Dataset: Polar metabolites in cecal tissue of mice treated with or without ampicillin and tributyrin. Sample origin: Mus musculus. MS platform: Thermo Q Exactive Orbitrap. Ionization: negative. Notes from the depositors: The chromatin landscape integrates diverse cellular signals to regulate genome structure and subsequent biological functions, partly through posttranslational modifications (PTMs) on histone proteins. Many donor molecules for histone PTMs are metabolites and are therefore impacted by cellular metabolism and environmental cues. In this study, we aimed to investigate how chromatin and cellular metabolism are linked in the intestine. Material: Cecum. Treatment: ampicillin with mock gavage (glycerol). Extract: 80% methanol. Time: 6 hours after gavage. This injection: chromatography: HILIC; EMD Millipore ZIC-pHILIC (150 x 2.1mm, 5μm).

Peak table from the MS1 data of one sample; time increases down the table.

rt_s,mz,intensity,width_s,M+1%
788,780.374,5.7e4,13,30
790,228.081,1.4e5,19,-
790,131.059,1.2e5,15,-
790,261.132,1.2e5,19,-
790,117.019,1.1e5,40,-
790,98.007,6.8e4,19,-
790,169.008,4.3e4,17,-
790,112.040,3.9e4,183,-
792,112.052,3.4e5,23,-
792,125.018,2.9e5,19,-
792,89.038,1.2e5,17,-
792,654.341,1.2e5,13,25
792,523.271,6.4e4,13,19
792,442.168,3.7e4,25,19
793,83.025,2.8e5,196,-
793,107.036,2.6e5,8,-
793,170.997,1.8e5,23,-
793,132.057,1.2e5,6,-
793,145.052,1.1e5,8,-
793,92.026,8.1e4,8,-
793,121.052,8.1e4,8,-
793,68.014,7.0e4,8,-
793,136.052,6.8e4,8,-
793,323.079,4.9e4,11,-
793,283.030,4.9e4,19,-
793,134.036,4.5e4,32,-
793,107.025,4.3e4,6,-
793,88.068,4.3e4,17,-
793,124.052,4.0e4,13,-
794,785.411,7.8e4,13,33
795,283.114,3.3e5,21,10
795,139.985,2.4e5,21,-
795,132.030,2.2e5,15,-
795,72.994,1.4e5,15,-
795,299.087,1.1e5,19,-
795,348.087,7.9e4,13,-
796,586.096,2.3e5,13,20
796,676.324,3.9e4,15,28
796,545.255,3.9e4,15,20
797,207.051,2.5e5,23,-
797,111.009,1.9e5,13,-
797,236.078,1.7e5,13,9
797,200.056,1.1e5,15,-
797,205.072,4.2e4,11,-
797,300.039,4.0e4,31,-
798,452.140,7.4e4,13,14
799,198.050,2.4e5,30,-
799,59.014,1.8e5,23,-
799,167.013,9.1e4,13,-
799,189.088,5.5e4,13,-
799,87.045,4.5e4,25,-
801,88.004,1.2e5,32,-
801,214.024,5.4e4,21,-
801,233.103,5.1e4,21,-
801,175.072,4.5e4,13,-
801,159.041,3.5e4,11,-
801,239.115,3.5e4,11,-
803,57.034,2.0e5,32,-
803,209.030,1.6e5,63,-
803,143.035,1.3e5,17,-
803,263.113,9.6e4,13,-
803,271.102,9.2e4,12,-
803,94.981,8.4e4,35,-
803,283.068,8.0e4,13,-
803,133.014,7.7e4,25,-
803,137.987,5.4e4,23,-
803,298.114,4.1e4,12,-
803,200.068,3.5e4,12,-
805,85.030,3.6e5,82,5
805,142.999,2.9e5,23,6
805,72.009,2.7e5,17,-
805,112.052,2.5e5,10,-
805,310.078,1.9e5,13,-
805,206.031,1.8e5,29,8
805,292.067,1.5e5,13,-
805,130.023,1.0e5,80,-
805,92.048,7.5e4,15,-
805,140.072,7.3e4,46,-
805,221.067,7.2e4,21,-
805,77.029,7.0e4,15,-
805,236.005,5.5e4,17,-
805,122.058,5.5e4,13,-
805,127.999,4.6e4,44,-
805,152.996,4.3e4,13,-
805,75.013,4.3e4,15,-
805,243.062,4.0e4,13,-
805,309.094,3.9e4,12,-
805,159.066,3.8e4,50,-
805,125.900,3.7e4,13,-
805,665.173,6.6e4,29,27
805,486.195,5.8e4,13,18
807,111.009,2.7e5,15,-
807,186.038,1.6e5,12,-
807,196.000,1.6e5,46,-
807,254.015,1.5e5,15,-
807,213.976,1.3e5,13,24
807,192.023,1.3e5,74,-
807,172.958,8.9e4,17,-
807,259.091,7.3e4,10,-
807,245.114,6.5e4,13,-
807,94.030,4.7e4,25,-
807,144.030,4.7e4,19,-
807,292.016,4.1e4,10,-
807,232.031,3.9e4,12,-
807,99.045,3.9e4,19,-
807,484.142,5.0e4,13,-
807,563.141,4.9e4,21,35
809,177.040,3.0e5,17,-
809,193.035,4.1e4,50,-
809,202.012,3.6e4,10,-
809,474.183,2.8e5,12,19
809,479.194,4.5e4,12,15
811,72.994,1.1e5,15,-
811,184.061,4.1e4,54,-
811,519.157,4.4e4,13,19
811,533.173,4.0e4,17,21
813,270.946,1.9e5,21,7
813,383.083,1.4e5,13,-
813,181.029,1.2e5,19,-
813,123.902,1.2e5,23,-
813,222.050,8.0e4,12,-
813,116.929,4.2e4,23,-
813,547.188,3.0e5,12,24
813,510.194,1.7e5,12,21
813,519.206,6.2e4,12,14
815,401.130,3.3e5,15,15
815,142.917,1.4e5,17,-
815,140.919,1.2e5,17,-
815,203.093,6.4e4,13,-
815,327.057,4.9e4,15,-
815,270.982,4.5e4,13,-
815,125.900,3.7e4,12,-
815,491.162,1.3e5,12,19
815,601.176,6.6e4,12,22
815,555.174,5.6e4,12,20
815,535.189,4.6e4,13,20
815,536.130,3.8e4,15,19
816,149.045,3.7e5,19,6
816,335.079,5.2e4,12,-
816,355.125,5.2e4,15,-
816,435.051,4.1e4,13,-
816,272.980,3.8e4,13,-
817,499.148,1.1e5,12,20
817,543.174,5.9e4,13,20
818,211.001,2.4e5,13,5
818,279.053,1.4e5,12,-
818,323.079,8.5e4,15,-
818,154.018,4.3e4,12,-
818,187.109,3.6e4,17,-
820,391.101,2.1e5,15,13
820,359.084,9.5e4,12,-
820,239.004,5.3e4,21,-
822,172.062,1.1e5,15,-
822,94.925,1.0e5,8,-
822,303.058,8.4e4,13,-
822,90.010,4.3e4,23,-
822,413.071,4.0e4,10,-
822,104.954,3.5e4,19,-
824,214.783,2.0e5,12,-
824,216.781,1.8e5,12,-
824,173.082,1.7e5,13,9
824,108.013,1.7e5,17,-
824,72.994,1.4e5,10,-
824,212.786,1.0e5,12,-
824,102.957,9.6e4,23,-
824,246.947,8.8e4,13,-
824,218.778,8.7e4,12,-
824,174.041,7.5e4,23,-
824,212.021,6.4e4,15,-
824,347.103,5.1e4,15,-
824,260.980,3.4e4,13,-
826,92.928,2.8e5,12,-
826,94.925,2.0e5,8,-
826,136.892,1.2e5,27,-
826,248.945,9.3e4,13,-
826,174.012,7.0e4,23,-
826,377.059,6.9e4,13,-
826,224.980,6.9e4,10,-
826,97.973,6.2e4,21,-
826,73.029,6.0e4,123,-
826,148.950,5.7e4,13,-
826,246.057,5.4e4,15,-
826,333.069,4.7e4,15,-
826,364.049,3.9e4,13,-
826,178.978,3.6e4,121,-
826,344.146,3.4e4,8,-
828,134.895,3.6e5,29,-
828,226.012,3.2e5,19,-
828,377.086,2.5e5,13,15
828,359.048,2.1e5,13,15
828,176.826,1.9e5,13,-
828,347.085,1.3e5,13,-
828,168.018,1.2e5,15,-
828,189.004,1.2e5,17,-
828,108.902,9.7e4,12,-
828,175.828,5.7e4,12,-
828,202.998,5.4e4,13,-
828,110.899,4.7e4,13,-
828,175.025,3.8e4,15,-
828,509.138,6.7e4,12,22
828,521.173,3.5e4,13,19
830,111.009,3.6e5,17,5
830,117.019,3.3e5,21,5
830,59.014,3.1e5,8,-
830,236.078,2.5e5,13,11
830,80.975,2.4e5,21,-
830,208.935,2.2e5,15,-
830,57.034,1.9e5,29,-
830,193.816,1.9e5,8,-
830,132.868,1.8e5,17,-
830,283.030,1.5e5,13,-
830,181.966,1.3e5,12,-
830,134.865,1.3e5,23,-
830,82.972,1.1e5,23,-
830,228.009,1.1e5,19,-
830,210.932,8.4e4,15,-
830,387.114,7.6e4,13,-
830,177.845,7.3e4,8,-
830,214.997,4.7e4,15,-
830,533.137,4.9e4,15,17
832,71.014,3.2e5,57,-
832,320.092,2.7e5,13,15
832,271.004,2.5e5,10,-
832,121.030,2.2e5,46,-
832,107.036,1.4e5,8,-
832,161.009,1.1e5,21,-
832,115.004,1.1e5,25,-
832,83.014,1.1e5,57,-
832,205.052,1.0e5,12,-
832,286.978,9.4e4,10,-
832,132.057,8.3e4,8,-
832,183.963,6.9e4,8,-
832,145.052,5.5e4,8,-
832,341.109,4.7e4,17,-
832,558.990,4.7e4,8,-
832,449.107,4.5e4,15,-
832,580.972,3.5e4,8,-
834,142.999,2.3e5,19,-
834,152.872,1.4e5,19,-
834,78.959,1.3e5,17,-
834,154.869,8.6e4,19,-
834,313.057,5.0e4,11,-
834,445.107,1.8e5,10,13
834,521.034,1.7e5,10,9
834,537.008,9.4e4,10,11
834,646.050,8.1e4,10,-
834,543.019,4.2e4,8,13
834,662.023,4.1e4,10,14
836,125.001,2.0e5,15,-
836,132.868,1.6e5,15,-
836,294.993,1.6e5,17,-
836,281.088,1.2e5,13,-
836,158.082,6.5e4,15,-
836,135.895,5.2e4,23,-
836,217.016,4.6e4,11,-
836,250.093,4.3e4,10,-
836,771.064,1.2e5,10,23
836,787.037,5.1e4,11,25
836,613.051,4.3e4,13,24
838,305.045,3.2e5,25,11
838,308.099,2.9e5,15,-
838,136.863,5.5e4,27,-
838,144.006,4.1e4,17,-
838,555.138,4.7e4,13,26
838,538.145,4.2e4,17,17
838,584.113,3.8e4,13,-
840,401.130,1.9e5,15,-
840,433.113,4.1e4,11,-
840,811.589,4.4e4,19,60
841,242.034,8.5e4,17,-
841,63.962,4.8e4,13,-
841,80.965,4.0e4,21,-
842,468.140,6.9e4,17,19
843,124.052,2.4e5,10,-
843,92.026,6.5e4,6,-
844,874.597,4.0e4,21,-
845,121.030,2.3e5,35,-
845,111.947,1.1e5,13,-
845,81.953,9.2e4,15,-
845,123.917,6.2e4,15,-
845,106.981,6.0e4,11,-
846,543.042,8.0e4,13,14
846,793.072,5.2e4,17,20
847,72.995,3.2e5,19,-
847,250.020,7.5e4,9,-
847,166.029,5.7e4,15,-
847,114.936,4.5e4,25,-
848,572.080,2.2e5,15,18
848,668.057,4.9e4,17,18
849,127.051,3.3e5,17,-
849,288.120,2.5e5,15,-
849,348.087,1.2e5,11,-
849,255.233,4.9e4,8,-
851,140.072,6.6e4,31,-
851,149.994,4.6e4,31,-
851,124.098,4.5e4,13,-
853,413.134,4.2e4,15,-
855,107.036,3.0e5,15,-
855,109.041,2.7e5,273,-
855,132.057,1.1e5,12,-
855,92.026,9.0e4,8,-
855,157.051,3.6e4,67,-
855,123.062,3.6e4,17,-
857,123.902,1.4e5,251,-
857,211.001,6.8e4,13,-
857,121.052,4.2e4,13,-
857,197.055,3.8e4,10,-
859,103.999,2.0e5,119,-
859,138.987,6.5e4,32,-
859,254.034,5.1e4,34,-
859,230.013,4.3e4,17,-
859,135.971,4.0e4,58,-
859,521.034,1.5e5,12,10
859,771.064,1.1e5,11,23
859,537.008,7.4e4,12,13
859,646.050,7.1e4,10,17
859,787.037,5.2e4,11,21
860,316.034,9.3e4,21,-
860,314.019,5.5e4,12,-
860,389.072,4.7e4,13,-
860,206.031,3.7e4,42,-
861,558.992,3.9e4,8,-
861,543.018,3.7e4,10,11
862,271.004,2.9e5,15,-
862,262.057,1.9e5,34,-
862,327.087,1.0e5,14,-
862,286.978,9.5e4,15,-
862,269.014,9.1e4,15,-
862,161.009,4.8e4,44,-
862,228.993,4.7e4,21,-
862,124.052,4.0e4,16,-
862,135.945,3.6e4,17,-
864,191.037,5.8e4,14,-
864,163.025,5.1e4,38,-
864,125.900,4.1e4,12,-
864,275.089,3.9e4,12,-
866,85.030,2.2e5,34,-
866,205.072,2.0e5,25,9
866,59.014,1.4e5,14,-
866,191.995,9.2e4,34,-
866,144.006,7.6e4,25,-
866,86.025,4.0e4,156,-
866,245.078,3.7e4,14,-
867,525.035,3.4e5,17,23
868,113.036,3.0e5,14,6
868,114.020,1.1e5,16,-
868,138.987,8.6e4,6,-
868,95.025,7.6e4,23,-
868,264.109,6.0e4,17,-
868,273.029,5.3e4,21,-
868,278.043,5.1e4,10,-
868,175.061,4.6e4,31,-
868,143.071,3.8e4,31,-
868,262.013,3.8e4,14,-
868,231.099,3.6e4,17,-
870,84.009,3.2e5,103,-
870,112.052,2.6e5,65,-
870,164.984,1.0e5,21,-
870,199.034,8.2e4,10,-
870,130.087,6.1e4,178,-
870,163.988,4.8e4,23,-
870,198.954,4.0e4,16,-
870,78.959,3.9e4,21,-
870,198.008,3.7e4,29,-
870,116.929,3.5e4,25,-
872,217.016,8.9e4,33,-
872,179.997,5.8e4,27,-
872,95.976,3.8e4,15,-
872,104.021,3.5e4,46,-
874,105.017,7.6e4,34,-
876,159.066,6.3e4,21,-
876,245.093,3.6e4,15,-
876,110.025,3.5e4,82,-
876,787.118,7.8e4,13,28
878,318.077,6.6e4,11,-
878,174.039,3.5e4,11,-
878,282.036,3.4e4,23,-
878,503.120,9.2e4,21,18
880,220.051,4.7e4,17,-
880,462.093,2.4e5,15,17
880,556.165,6.3e4,15,23
880,730.091,5.9e4,17,29
880,858.161,5.2e4,13,40
880,451.087,4.8e4,15,-
880,509.094,3.7e4,15,21
882,299.025,3.1e5,15,6
882,221.047,2.0e5,17,-
882,308.080,1.1e5,13,-
882,298.028,7.7e4,15,-
882,187.061,3.4e4,27,-
882,503.069,1.2e5,11,21
882,545.153,9.8e4,11,17
882,466.101,9.0e4,11,18
882,688.099,8.7e4,15,24
882,471.071,7.6e4,15,-
882,566.050,7.1e4,15,15
882,508.155,7.0e4,11,15
882,502.073,6.2e4,11,-
884,399.095,2.1e5,11,12
884,240.045,1.5e5,15,-
